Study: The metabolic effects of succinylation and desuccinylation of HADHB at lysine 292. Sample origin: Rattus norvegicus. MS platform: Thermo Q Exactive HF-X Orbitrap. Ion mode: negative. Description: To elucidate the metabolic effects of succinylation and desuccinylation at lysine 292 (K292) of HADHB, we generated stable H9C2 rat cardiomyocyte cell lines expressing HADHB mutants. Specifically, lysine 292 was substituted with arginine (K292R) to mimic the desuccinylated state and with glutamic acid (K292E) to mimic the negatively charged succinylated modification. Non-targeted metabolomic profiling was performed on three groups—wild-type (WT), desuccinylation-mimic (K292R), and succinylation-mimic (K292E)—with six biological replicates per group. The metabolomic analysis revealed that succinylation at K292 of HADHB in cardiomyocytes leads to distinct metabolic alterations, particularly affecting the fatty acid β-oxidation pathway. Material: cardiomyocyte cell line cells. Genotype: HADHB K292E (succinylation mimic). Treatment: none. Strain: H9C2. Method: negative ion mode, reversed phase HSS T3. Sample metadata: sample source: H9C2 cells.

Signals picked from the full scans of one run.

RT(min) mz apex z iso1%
4.30 132.029 6.8e5 - -
4.30 191.055 6.6e5 - -
4.30 141.055 6.5e5 - -
4.30 153.091 6.4e5 - -
4.31 225.025 2.5e6 - -
4.31 227.092 2.1e6 - -
4.31 225.007 2.0e6 - -
4.31 117.055 1.1e6 - -
4.31 368.106 1.1e6 - -
4.31 106.980 9.5e5 - -
4.31 297.134 8.8e5 - -
4.31 225.112 8.8e5 - -
4.31 111.007 7.3e5 - -
4.31 111.080 7.3e5 - -
4.31 163.076 5.6e5 - -
4.31 242.175 5.4e5 - -
4.31 282.251 4.5e5 - -
4.32 224.028 4.3e6 - -
4.32 279.011 2.8e6 - -
4.32 301.059 2.1e6 - -
4.32 221.067 1.4e6 - -
4.32 278.015 1.2e6 - -
4.32 88.003 8.9e5 - -
4.32 129.037 7.8e5 - -
4.32 259.119 6.7e5 - -
4.32 253.217 4.6e5 - -
4.32 133.049 4.6e5 - -
4.34 135.044 4.0e6 - -
4.34 290.066 8.8e5 - -
4.34 113.988 8.1e5 - -
4.34 119.946 7.3e5 - -
4.34 91.054 7.2e5 - -
4.34 212.886 5.6e5 - -
4.35 221.084 9.9e5 - -
4.35 297.443 9.8e5 - -
4.35 129.091 8.9e5 - -
4.35 217.047 6.6e5 - -
4.35 108.044 5.2e5 - -
4.35 135.049 5.2e5 - -
4.35 156.066 5.1e5 - -
